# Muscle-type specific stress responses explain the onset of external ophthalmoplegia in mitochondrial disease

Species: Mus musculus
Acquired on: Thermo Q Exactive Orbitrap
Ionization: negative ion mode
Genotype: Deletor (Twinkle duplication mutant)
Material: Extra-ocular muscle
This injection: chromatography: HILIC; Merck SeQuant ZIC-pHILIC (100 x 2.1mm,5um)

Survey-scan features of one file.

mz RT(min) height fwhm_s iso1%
61.006 13.66 5.2e6 12 -
192.023 13.68 2.2e5 16 -
86.025 13.68 2.2e5 11 -
85.030 13.70 3.0e5 6 -
154.062 13.72 3.4e5 38 -
128.035 13.74 1.8e5 20 -
59.985 13.80 2.7e5 10 -
115.040 13.82 3.6e5 131 -
192.023 13.84 2.2e5 6 -
61.006 13.86 4.4e6 5 -
62.013 13.86 2.6e5 11 -
96.970 13.90 2.5e6 78 -
147.030 13.94 2.7e5 27 -
237.124 13.94 2.7e5 13 -
85.030 13.94 2.6e5 22 -
134.961 13.94 2.2e5 8 -
102.056 13.96 3.1e5 44 -
227.202 13.98 3.4e5 69 -
139.976 13.98 2.8e5 17 -
61.006 14.00 1.5e6 5 -
192.023 14.00 2.2e5 8 -
61.006 14.04 3.8e6 6 -
60.998 14.06 1.4e6 23 -
60.988 14.06 1.1e6 11 -
179.056 14.08 2.5e5 17 -
75.009 14.10 3.0e5 17 -
62.013 14.14 2.3e5 10 -
91.022 14.16 1.1e6 7 -
56.996 14.16 2.5e5 7 -
91.649 14.16 1.8e5 14 -
61.006 14.18 4.8e6 5 -
213.078 14.24 2.6e5 23 -
179.056 14.36 2.8e5 12 -
60.981 14.38 4.7e6 5 -
116.960 14.38 2.9e5 61 -
116.929 14.38 2.1e5 18 -
75.009 14.40 4.1e5 35 -
56.996 14.40 1.8e5 7 -
60.990 14.42 2.2e6 12 -
237.124 14.44 2.8e5 33 -
91.649 14.46 1.9e5 8 -
134.961 14.48 1.9e5 5 -
85.030 14.54 3.2e5 38 -
179.056 14.54 2.8e5 14 -
147.030 14.60 2.3e5 10 -
62.013 14.64 2.7e5 14 -
136.950 14.64 2.5e5 7 -
60.988 14.66 1.6e6 13 -
60.988 14.70 1.5e6 13 -
59.985 14.74 3.3e5 49 -
59.997 14.74 2.7e5 36 -
128.035 14.74 2.1e5 13 -
74.994 14.76 5.7e5 49 -
227.202 14.76 3.1e5 48 -
134.961 14.78 1.7e5 11 -
117.020 14.80 2.3e5 23 -
135.066 14.82 9.3e5 89 -
213.078 14.84 3.1e5 10 -
60.998 14.90 1.7e6 23 -
91.649 14.92 2.2e5 26 -
60.990 14.94 3.0e6 5 -
59.985 14.94 3.0e5 17 -
60.021 14.96 3.0e5 32 -
156.013 14.98 4.9e5 33 -
213.079 15.04 2.0e5 10 -
131.083 15.06 3.3e5 10 -
128.035 15.06 2.1e5 15 -
179.056 15.09 3.6e5 10 -
129.092 15.09 3.3e5 9 -
116.929 15.11 4.4e5 26 -
101.025 15.11 2.9e5 30 -
61.005 15.15 4.9e6 6 -
134.961 15.17 2.1e5 15 -
102.056 15.19 3.7e5 49 -
60.021 15.19 2.2e5 45 -
117.020 15.27 2.3e5 7 -
59.985 15.29 2.8e5 14 -
227.202 15.31 2.2e5 12 -
133.014 15.41 2.5e5 27 -
134.961 15.41 2.3e5 7 -
74.025 15.41 1.8e5 8 -
112.938 15.43 3.1e6 5 -
87.045 15.51 2.1e5 18 -
113.937 15.51 2.1e5 9 -
59.985 15.55 2.7e5 20 -
116.960 15.55 2.4e5 8 -
114.933 15.57 9.8e5 11 -
74.025 15.57 2.0e5 15 -
116.929 15.61 2.8e5 23 -
128.035 15.63 1.9e5 13 -
62.013 15.69 2.0e5 8 -
134.961 15.75 1.9e5 6 -
60.990 15.80 2.2e6 5 -
90.972 15.80 9.1e5 51 -
100.986 15.88 3.0e5 54 -
152.927 15.88 2.6e5 6 -
87.045 15.88 1.7e5 11 -
60.010 15.90 5.2e5 7 -
60.996 15.94 1.3e6 7 -
129.092 16.00 2.2e5 27 -
60.990 16.02 1.8e6 10 -
117.020 16.02 3.3e5 15 -
60.988 16.06 1.8e6 18 -
91.022 16.08 1.3e6 153 -
60.942 16.08 6.0e5 18 -
74.025 16.12 2.4e5 50 -
102.056 16.18 3.0e5 36 -
179.056 16.20 2.3e5 29 -
60.988 16.24 1.8e6 8 -
59.014 16.28 1.8e6 356 -
101.025 16.28 2.9e5 55 -
145.098 16.30 1.9e6 13 -
227.202 16.30 2.9e5 29 -
90.972 16.32 1.0e6 30 -
75.009 16.34 3.0e5 76 -
117.020 16.38 1.8e5 8 -
60.988 16.42 1.7e6 6 -
62.013 16.54 2.3e5 19 -
61.006 16.56 4.3e6 8 -
100.986 16.56 2.1e5 30 -
60.990 16.58 2.1e6 10 -
60.988 16.58 1.5e6 10 -
91.649 16.70 1.7e5 13 -
118.051 16.74 1.8e5 7 -
100.986 16.78 2.1e5 19 -
60.998 16.83 1.8e6 5 -
213.078 16.83 3.2e5 44 -
129.092 16.83 2.4e5 6 -
59.996 16.83 2.1e5 6 -
102.056 16.87 2.8e5 24 -
256.236 16.91 3.6e5 59 -
173.104 16.95 2.9e6 17 -
131.083 16.97 2.8e5 20 -
134.961 16.99 2.4e5 20 -
116.929 17.01 1.8e5 19 -
91.649 17.01 1.8e5 13 -
74.994 17.05 7.0e5 156 -
98.967 17.05 1.9e5 12 -
59.997 17.25 2.4e5 82 -
227.202 17.27 2.2e5 13 -
213.078 17.33 2.3e5 7 -
115.040 17.43 3.3e5 61 -
116.072 17.45 3.6e5 89 -
60.995 17.47 3.4e6 5 -
74.025 17.49 2.6e5 6 -
134.961 17.49 2.5e5 36 -
120.973 17.49 2.0e5 14 -
100.986 17.49 1.9e5 30 -
59.985 17.51 2.4e5 7 -
103.015 17.51 1.5e5 7 -
101.025 17.55 2.7e5 14 -
61.005 17.59 2.8e6 6 -
61.012 17.59 3.6e5 15 -
237.124 17.59 3.3e5 15 -
60.998 17.67 1.7e6 15 -
129.092 17.67 1.6e5 7 -
112.052 17.71 1.1e6 82 -
110.073 17.73 2.0e5 6 -
86.025 17.75 2.3e5 21 -
101.025 17.75 1.9e5 14 -
61.005 17.81 2.3e6 8 -
61.999 17.83 2.6e5 18 -
148.962 17.83 2.3e5 31 -
91.649 17.83 1.6e5 10 -
60.988 17.85 1.8e6 24 -
179.056 17.85 2.5e5 15 -
120.973 17.90 2.1e5 12 -
136.949 17.90 1.9e5 11 -
61.005 17.96 5.5e6 6 -
60.989 17.96 1.5e6 12 -
134.961 18.02 3.5e5 25 -
100.986 18.04 2.4e5 24 -
91.649 18.04 1.5e5 30 -
143.071 18.12 1.4e5 10 -
91.040 18.20 6.8e5 56 -
74.025 18.22 1.9e5 6 -
237.124 18.24 4.3e5 46 -
60.021 18.26 2.4e5 74 -
227.202 18.30 2.1e5 12 -
120.972 18.34 2.6e5 17 -
116.960 18.34 2.2e5 26 -
75.009 18.36 2.9e5 58 -
115.040 18.36 2.7e5 19 -
101.025 18.38 2.4e5 17 -
74.994 18.42 7.1e5 116 -
60.980 18.44 2.9e6 6 -
59.985 18.50 2.7e5 18 -
213.078 18.50 2.4e5 21 -
117.020 18.54 2.0e5 8 -
61.005 18.60 3.7e6 4 -
152.927 18.60 2.1e5 13 -
115.040 18.62 2.6e5 36 -
60.021 18.64 2.6e5 12 -
60.998 18.68 1.4e6 19 -
61.006 18.70 5.0e6 5 -
227.201 18.70 2.3e5 15 -
60.981 18.76 3.4e6 7 -
62.013 18.86 2.9e5 6 -
114.056 18.86 1.7e5 10 -
61.044 18.88 5.8e5 52 -
